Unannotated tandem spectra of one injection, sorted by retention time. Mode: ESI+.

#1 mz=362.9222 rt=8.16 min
[105.0501, 522] [112.0395, 581] [122.0984, 492] [135.0511, 253] [158.9533, 298] [215.7779, 253] [226.9547, 999] [229.2226, 343] [249.1465, 701] [250.0899, 552] [253.1398, 283] [261.8040, 373] [294.9375, 790] [342.3096, 403] [358.0223, 179] [360.3157, 567] [360.3726, 805]

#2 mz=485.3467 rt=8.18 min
[201.0939, 131] [203.0036, 107] [219.1654, 80] [235.1337, 207] [288.9120, 48] [333.1768, 100] [340.3392, 139] [441.9252, 207] [443.2610, 135] [481.8603, 48] [482.6645, 48] [483.5044, 183] [485.3435, 999]

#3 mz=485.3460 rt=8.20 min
[126.9782, 204] [133.0302, 199] [216.9169, 144] [222.1543, 224] [251.1299, 174] [328.3079, 149] [357.2810, 144] [416.2379, 219] [418.8979, 234] [431.2535, 184] [434.7325, 164] [438.8089, 159] [452.7985, 273] [457.3075, 189] [482.3011, 174] [482.8171, 249] [483.2365, 159] [485.3396, 999]

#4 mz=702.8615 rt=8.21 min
[226.0007, 353] [226.9519, 462] [313.1350, 420] [348.1863, 285] [362.9237, 403] [366.9007, 269] [407.2077, 269] [430.9143, 311] [431.9275, 369] [434.9109, 369] [498.9032, 487] [504.7932, 285] [525.6555, 319] [564.9511, 336] [566.8095, 302] [566.8926, 999] [697.8143, 479] [700.5405, 403]

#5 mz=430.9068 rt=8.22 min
[158.9785, 327] [226.0605, 274] [226.9488, 999] [228.9606, 431] [311.2887, 235] [362.9275, 287] [362.9692, 340] [365.0122, 104] [365.1377, 340] [368.3547, 183] [428.2909, 287] [429.2677, 104]

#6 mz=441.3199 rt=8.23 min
[133.9867, 259] [226.9467, 244] [261.3078, 46] [306.9000, 229] [307.9120, 313] [317.9675, 343] [439.3960, 92] [441.3153, 999]

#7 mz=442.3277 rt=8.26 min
[183.0768, 725] [226.9478, 685] [228.0366, 999] [289.0940, 588] [304.8811, 685] [306.8985, 705] [308.8908, 215] [356.8328, 470] [359.1375, 725] [403.2685, 588] [434.2712, 607] [437.2252, 255] [440.3480, 666]

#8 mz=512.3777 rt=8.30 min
[191.9918, 173] [251.1610, 178] [264.9304, 173] [284.2313, 253] [306.7293, 211] [307.1233, 183] [307.1869, 999] [308.1911, 389] [308.8908, 173] [309.2057, 159] [362.9269, 169] [403.1686, 159] [473.3033, 197] [479.9385, 192] [498.8535, 206] [507.5732, 173] [510.4067, 173] [512.3783, 643]

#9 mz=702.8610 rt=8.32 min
[158.9590, 783] [226.9445, 315] [337.1146, 378] [362.7107, 243] [362.8813, 387] [362.9272, 594] [367.1402, 261] [378.3491, 225] [429.8691, 252] [430.9162, 369] [459.5609, 279] [486.2509, 243] [498.9024, 999] [500.8735, 324] [566.8926, 261] [609.8129, 288] [699.5911, 477] [700.6655, 243]

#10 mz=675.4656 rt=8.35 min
[226.9536, 642] [242.9245, 202] [260.8869, 145] [320.8635, 150] [337.1077, 166] [338.1024, 212] [365.1306, 160] [481.2129, 181] [511.3638, 166] [537.8681, 155] [537.9420, 176] [540.8958, 368] [547.9036, 171] [606.8289, 145] [669.0411, 254] [673.3984, 217] [673.4501, 176] [675.4633, 999]

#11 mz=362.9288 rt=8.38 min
[90.9798, 402] [103.9837, 207] [128.0298, 325] [135.0555, 242] [170.7994, 266] [180.9233, 165] [197.1082, 254] [213.7854, 201] [215.1262, 254] [226.9515, 999] [227.9494, 290] [247.1365, 165] [271.1050, 248] [347.1280, 171] [360.3152, 136] [361.1583, 195] [361.2036, 201] [361.3301, 213]

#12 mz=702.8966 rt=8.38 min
[130.0261, 360] [158.9681, 233] [226.9514, 999] [227.9373, 253] [293.6840, 206] [349.0924, 260] [365.1254, 293] [430.9205, 386] [453.3780, 220] [557.5236, 446] [566.8921, 706] [571.3167, 213] [634.8758, 253] [653.8173, 220] [659.0186, 340] [699.6702, 246] [700.3969, 266] [701.3348, 246]

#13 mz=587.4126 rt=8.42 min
[182.9687, 146] [305.1236, 162] [362.8994, 140] [363.9391, 124] [431.1277, 238] [458.0891, 157] [542.4227, 238] [585.4647, 173] [587.4113, 999]

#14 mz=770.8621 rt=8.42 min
[158.9627, 169] [226.9302, 201] [226.9523, 999] [253.2180, 169] [294.9433, 165] [307.1853, 173] [362.9251, 465] [364.9253, 165] [369.8827, 156] [430.9156, 169] [489.4811, 152] [498.9105, 233] [511.3744, 185] [531.5242, 165] [566.9042, 180] [634.8670, 253] [681.8466, 169] [767.8412, 160]

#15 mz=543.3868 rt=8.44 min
[213.1391, 97] [220.9119, 100] [223.9635, 119] [238.9843, 106] [245.0499, 128] [272.1965, 103] [316.2546, 72] [320.0995, 87] [320.8549, 84] [333.1710, 37] [340.8734, 87] [390.3069, 147] [397.0995, 56] [477.9287, 106] [525.3743, 75] [540.4399, 91] [541.3750, 162] [543.3844, 999]

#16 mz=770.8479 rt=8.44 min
[158.9638, 442] [226.9495, 424] [235.1261, 362] [256.9561, 371] [265.0526, 380] [286.9379, 460] [294.9430, 566] [302.2168, 398] [329.2084, 371] [366.8988, 460] [381.2881, 469] [498.9067, 336] [566.8962, 592] [568.8720, 362] [625.3766, 477] [634.8686, 628] [702.8597, 424] [770.8552, 999]

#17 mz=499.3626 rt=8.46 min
[158.9615, 235] [206.9750, 193] [226.9499, 999] [227.9580, 188] [294.9351, 366] [313.0071, 209] [361.8578, 214] [362.9265, 502] [365.1212, 251] [366.1069, 220] [370.2927, 235] [407.0376, 214] [460.1322, 214] [495.8253, 188] [496.3040, 429] [496.3346, 507] [497.3155, 246] [497.3727, 314]

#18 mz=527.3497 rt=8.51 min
[184.8857, 137] [202.9039, 149] [226.9495, 149] [243.1385, 153] [243.9492, 149] [307.1130, 179] [320.8508, 133] [323.0562, 191] [338.1096, 164] [362.9233, 149] [404.9892, 153] [458.2267, 175] [459.2584, 168] [461.0858, 133] [496.2564, 172] [524.3641, 137] [525.3633, 172] [527.3543, 999]

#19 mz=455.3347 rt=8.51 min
[119.0843, 189] [143.0845, 292] [244.1669, 262] [248.8668, 128] [276.0862, 238] [279.2336, 238] [294.9202, 225] [372.2955, 231] [379.3295, 225] [381.3343, 219] [386.6758, 122] [386.7071, 73] [387.7998, 91] [391.7844, 79] [413.2865, 73] [453.3613, 165] [455.3328, 999]

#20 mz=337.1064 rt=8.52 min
[207.0620, 112] [269.9609, 174] [271.1248, 183] [273.2165, 156] [282.9376, 254] [289.0467, 147] [322.3446, 205] [329.1772, 245] [337.1014, 999]

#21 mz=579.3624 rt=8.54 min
[85.0611, 138] [106.9494, 214] [239.0864, 165] [307.1997, 205] [308.1948, 187] [465.8843, 134] [511.3702, 999] [511.5128, 62] [512.0172, 45] [512.3744, 308] [575.8732, 134] [576.3701, 201] [576.5182, 178] [576.8671, 156] [577.2975, 98]

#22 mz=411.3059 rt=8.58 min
[184.8911, 194] [228.2230, 231] [273.1046, 182] [364.8824, 124] [396.4232, 95] [411.3041, 999]

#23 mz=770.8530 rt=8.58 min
[104.0447, 366] [226.9499, 999] [227.9585, 350] [270.9741, 366] [294.9525, 425] [329.2435, 575] [362.9282, 558] [365.1372, 325] [430.9045, 558] [447.9109, 333] [465.2236, 333] [499.8721, 283] [601.1984, 291] [634.8634, 291] [702.8553, 425] [703.8571, 316] [724.4408, 375] [768.3013, 350]

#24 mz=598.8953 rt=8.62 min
[77.8928, 551] [95.0860, 356] [185.0915, 425] [226.9514, 792] [263.1261, 402] [277.1588, 448] [284.2751, 482] [294.9510, 540] [301.1809, 402] [309.2024, 689] [356.8256, 666] [368.0641, 379] [430.9158, 413] [465.2366, 459] [498.9071, 425] [582.3596, 379] [597.3445, 345] [598.8988, 999]

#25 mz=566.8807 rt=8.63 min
[158.9645, 451] [193.0857, 150] [226.2579, 239] [226.9517, 274] [228.1661, 115] [294.9387, 345] [311.1340, 380] [312.1389, 265] [328.2284, 345] [362.9303, 999] [384.1830, 300] [430.9145, 866] [432.9122, 345] [475.3151, 380] [505.3162, 274] [543.4542, 186] [564.4116, 398] [564.6859, 300]

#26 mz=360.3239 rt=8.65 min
[135.0392, 181] [158.9633, 397] [186.8909, 151] [223.9224, 115] [226.9494, 161] [227.1665, 55] [249.2591, 171] [317.8964, 256] [324.9653, 256] [346.1790, 186] [360.3279, 999]

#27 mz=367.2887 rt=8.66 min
[136.9658, 183] [137.0520, 119] [198.9538, 128] [208.7688, 157] [253.8840, 162] [298.8603, 234] [299.1115, 140] [365.1366, 999] [365.2090, 149]

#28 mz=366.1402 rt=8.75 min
[111.0873, 808] [122.0789, 701] [216.8908, 616] [228.9549, 808] [243.0863, 914] [252.8711, 574] [351.2127, 999] [363.1631, 425] [364.1461, 212]

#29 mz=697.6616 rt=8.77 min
[226.9829, 96] [311.9277, 102] [324.2772, 83] [352.9335, 90] [360.3248, 999] [361.3247, 446] [362.3293, 87] [362.9308, 83] [363.2267, 81] [363.7389, 98] [365.1323, 154] [413.2662, 96] [498.8980, 87] [590.7420, 94] [630.4264, 120] [633.0528, 98] [677.8110, 109] [697.6609, 81]

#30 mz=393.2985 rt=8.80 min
[149.0240, 123] [167.0330, 148] [272.3353, 162] [350.8046, 109] [368.8010, 91] [391.2052, 95] [391.2839, 98] [393.2953, 999]

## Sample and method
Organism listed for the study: Homo sapiens
MS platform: maXis
Study: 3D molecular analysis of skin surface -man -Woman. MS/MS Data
